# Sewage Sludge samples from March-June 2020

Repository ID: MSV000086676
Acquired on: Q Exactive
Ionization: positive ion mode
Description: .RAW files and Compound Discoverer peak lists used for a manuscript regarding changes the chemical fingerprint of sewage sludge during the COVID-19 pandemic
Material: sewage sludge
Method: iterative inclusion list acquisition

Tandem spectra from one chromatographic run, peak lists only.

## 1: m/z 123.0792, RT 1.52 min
[55.9353,15]|[72.9379,96]|[80.0499,3]|[82.0655,2]|[90.9482,100]|[95.0608,3]|[96.0446,3]|[96.0561,10]|[99.9483,7]|[108.9585,74]|[113.9639,23]|[117.9588,6]

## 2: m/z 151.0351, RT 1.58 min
[88.9907,6]|[100.0248,2]|[102.0222,40]|[107.0011,32]|[108.9614,3]|[112.0063,3]|[120.0325,31]|[125.0113,14]|[129.0203,3]|[130.0166,100]|[148.0269,41]

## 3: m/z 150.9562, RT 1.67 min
[72.0815,4]|[86.9932,5]|[100.0247,39]|[105.0036,30]|[110.0089,3]|[118.0350,31]|[123.0139,15]|[128.0192,100]|[146.0296,40]

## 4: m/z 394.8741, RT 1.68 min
[106.9508,3]|[122.9246,28]|[190.9122,2]|[191.0764,100]|[258.8998,2]|[327.0504,10]

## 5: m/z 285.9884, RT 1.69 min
[62.9825,5]|[120.0033,23]|[149.9943,17]|[150.0136,100]|[180.9038,2]

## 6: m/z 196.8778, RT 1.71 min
[74.0246,6]|[82.0383,5]|[84.0816,5]|[128.0707,14]|[129.0740,4]|[137.0685,30]|[138.0525,52]|[151.9835,24]|[152.0684,5]|[162.0636,21]|[179.0900,96]|[180.0744,30]|[196.8781,100]

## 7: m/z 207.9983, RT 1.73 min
[62.9828,5]|[72.0885,4]|[84.0450,5]|[96.9224,8]|[120.0034,20]|[149.9932,13]|[150.0135,100]|[174.9851,8]|[202.9802,11]|[207.9981,18]

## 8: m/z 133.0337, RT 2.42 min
[61.0115,8]|[70.0659,2]|[70.0740,3]|[85.0290,3]|[86.0970,22]|[87.0269,20]|[87.1003,100]|[133.0317,11]

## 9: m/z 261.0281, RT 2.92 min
[56.9657,3]|[69.0707,5]|[86.0970,100]|[92.0114,5]|[148.0603,12]|[174.9911,13]|[193.0015,32]

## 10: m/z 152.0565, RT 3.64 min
[72.0563,6]|[73.0640,3]|[104.8459,4]|[107.9600,13]|[130.0618,4]|[141.9184,4]|[152.0565,100]

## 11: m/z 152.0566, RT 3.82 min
[72.0088,4]|[74.0689,4]|[107.9601,12]|[152.0565,100]

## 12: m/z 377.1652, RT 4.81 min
[68.9028,5]|[76.8719,4]|[86.0972,6]|[119.0190,27]|[137.0296,21]|[159.0510,6]|[177.0605,9]|[183.0509,4]|[196.8931,4]|[201.0604,54]|[219.0710,100]|[277.1125,14]|[291.1343,4]

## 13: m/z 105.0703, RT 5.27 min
[77.0391,1]|[79.0549,16]|[95.0496,8]|[103.0546,12]|[105.0702,100]

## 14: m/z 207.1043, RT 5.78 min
[118.0652,5]|[120.0720,2]|[144.0805,5]|[145.0845,2]|[146.0599,15]|[146.0875,9]|[147.0635,16]|[148.0662,39]|[159.0914,2]|[161.0993,3]|[172.0661,4]|[189.0739,6]|[190.0763,100]

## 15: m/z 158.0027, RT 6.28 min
[76.9926,4]|[97.0081,36]|[106.9920,18]|[117.8612,3]|[125.0025,100]|[135.9433,3]

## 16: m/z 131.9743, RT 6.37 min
[62.9299,11]|[72.9377,3]|[86.0970,100]|[90.9037,28]|[90.9482,6]|[99.0037,3]|[108.9138,4]|[108.9584,4]|[113.9645,4]|[121.9662,6]|[122.0195,6]|[122.1335,3]|[126.9245,6]

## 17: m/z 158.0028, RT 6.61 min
[56.9309,3]|[78.9976,5]|[97.0080,35]|[106.9925,16]|[125.0025,100]|[138.0172,3]

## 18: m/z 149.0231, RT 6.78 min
[61.9422,2]|[65.0394,4]|[75.9071,2]|[86.0961,3]|[121.0285,17]|[121.0397,4]|[121.9665,4]|[132.9243,3]|[149.0233,100]

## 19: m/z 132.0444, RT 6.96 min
[62.9299,6]|[72.9379,5]|[86.0970,100]|[90.9037,27]|[108.9142,7]|[119.8440,4]|[121.9661,11]|[122.0196,12]|[132.0445,54]

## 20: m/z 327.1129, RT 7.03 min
[57.0708,100]|[67.0552,6]|[100.0674,6]|[109.1016,10]|[127.1114,29]|[133.9562,6]|[158.1802,5]|[164.0929,89]

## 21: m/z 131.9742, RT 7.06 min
[58.9729,2]|[62.9299,7]|[69.0707,4]|[72.0819,4]|[72.9379,4]|[86.0970,100]|[90.9037,22]|[90.9482,2]|[92.0114,3]|[99.0036,4]|[108.9141,4]|[113.9640,5]|[121.9662,8]|[122.0193,8]|[126.9244,6]|[131.9739,5]

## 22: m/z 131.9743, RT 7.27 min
[55.9350,3]|[62.9298,6]|[69.0704,3]|[72.9380,5]|[86.0970,100]|[90.9038,31]|[90.9483,6]|[108.9137,6]|[108.9585,6]|[112.9497,3]|[121.9663,10]|[122.0194,11]|[126.9245,11]|[131.9741,9]

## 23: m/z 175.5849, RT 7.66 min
[70.0659,31]|[92.0126,28]|[98.0969,100]|[146.0601,27]|[147.0630,34]|[148.0659,27]|[153.0841,71]

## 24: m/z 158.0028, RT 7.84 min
[73.0848,3]|[97.0080,37]|[106.9925,17]|[125.0026,100]

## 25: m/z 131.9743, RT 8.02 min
[62.9299,10]|[69.0703,3]|[72.9380,7]|[86.0970,100]|[90.9037,36]|[99.0035,7]|[108.9143,4]|[108.9583,3]|[121.9664,8]|[122.0192,7]|[126.9244,8]

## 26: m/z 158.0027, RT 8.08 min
[97.0080,34]|[100.0522,3]|[106.9924,19]|[124.1665,3]|[125.0025,100]|[143.0135,4]

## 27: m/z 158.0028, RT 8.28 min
[78.9977,3]|[97.0080,37]|[100.0689,3]|[106.9921,13]|[125.0025,100]

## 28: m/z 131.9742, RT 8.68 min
[57.0831,3]|[62.9300,5]|[69.0707,4]|[86.0970,100]|[88.0049,6]|[90.9037,38]|[90.9481,6]|[108.9143,11]|[108.9585,5]|[121.9662,10]|[122.0195,12]|[126.9245,12]|[126.9617,5]|[128.8502,3]

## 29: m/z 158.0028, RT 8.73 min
[59.0686,3]|[93.9119,3]|[97.0081,35]|[106.9923,15]|[125.0026,100]|[128.0396,3]

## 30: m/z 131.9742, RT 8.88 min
[52.0301,3]|[59.9520,3]|[62.9300,5]|[72.0819,5]|[72.9379,5]|[75.0194,3]|[86.0970,100]|[90.9037,36]|[90.9483,5]|[94.0347,5]|[97.0093,5]|[99.0040,4]|[108.9587,8]|[121.9661,8]|[122.0194,11]|[126.9248,4]|[131.9740,5]

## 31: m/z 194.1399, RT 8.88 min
[58.0661,3]|[135.0440,11]|[149.0599,5]|[159.0684,3]|[167.9678,4]|[188.9248,9]|[194.1400,100]

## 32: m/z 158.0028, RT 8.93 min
[58.9740,3]|[78.9978,3]|[97.0080,32]|[98.9917,3]|[106.9923,15]|[125.0026,100]

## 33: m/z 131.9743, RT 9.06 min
[62.9298,8]|[67.0178,3]|[71.0021,3]|[72.0816,5]|[72.9378,7]|[74.9066,4]|[86.0970,100]|[90.9038,34]|[90.9482,5]|[99.0039,6]|[108.9145,8]|[108.9589,5]|[113.9638,6]|[121.9664,12]|[122.0196,9]|[126.9247,13]

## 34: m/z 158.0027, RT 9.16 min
[97.0080,34]|[106.9924,16]|[125.0026,100]|[147.9893,3]

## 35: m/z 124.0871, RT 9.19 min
[55.9353,9]|[72.9378,5]|[90.0323,4]|[90.9482,8]|[91.9484,5]|[92.0118,5]|[95.0495,8]|[96.0529,100]|[110.8641,4]|[124.0869,76]

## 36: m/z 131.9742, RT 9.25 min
[62.9298,12]|[69.0708,5]|[72.9379,5]|[86.0971,100]|[90.9037,46]|[90.9483,6]|[97.0099,6]|[98.0078,6]|[99.0036,5]|[121.9664,11]|[122.0196,7]|[126.9244,12]|[131.9746,8]

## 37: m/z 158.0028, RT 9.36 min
[78.9976,2]|[88.0755,3]|[97.0080,35]|[106.9924,13]|[125.0026,100]

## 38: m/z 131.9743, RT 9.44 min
[62.9299,10]|[69.0707,5]|[72.0816,6]|[72.9377,7]|[86.0970,100]|[90.9038,49]|[99.0038,7]|[108.9587,7]|[113.9638,5]|[115.1230,4]|[121.9663,7]|[122.0194,11]|[126.9246,12]|[131.9745,6]

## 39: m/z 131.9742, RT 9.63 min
[62.9300,12]|[69.0707,4]|[72.9380,7]|[86.0970,100]|[90.9038,40]|[90.9482,6]|[97.0101,5]|[99.0038,7]|[108.9138,9]|[113.9642,6]|[121.9663,15]|[122.0193,16]|[126.9248,10]

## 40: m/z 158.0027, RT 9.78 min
[60.9691,2]|[69.0705,3]|[97.0079,32]|[106.9923,14]|[125.0026,100]|[158.0021,4]
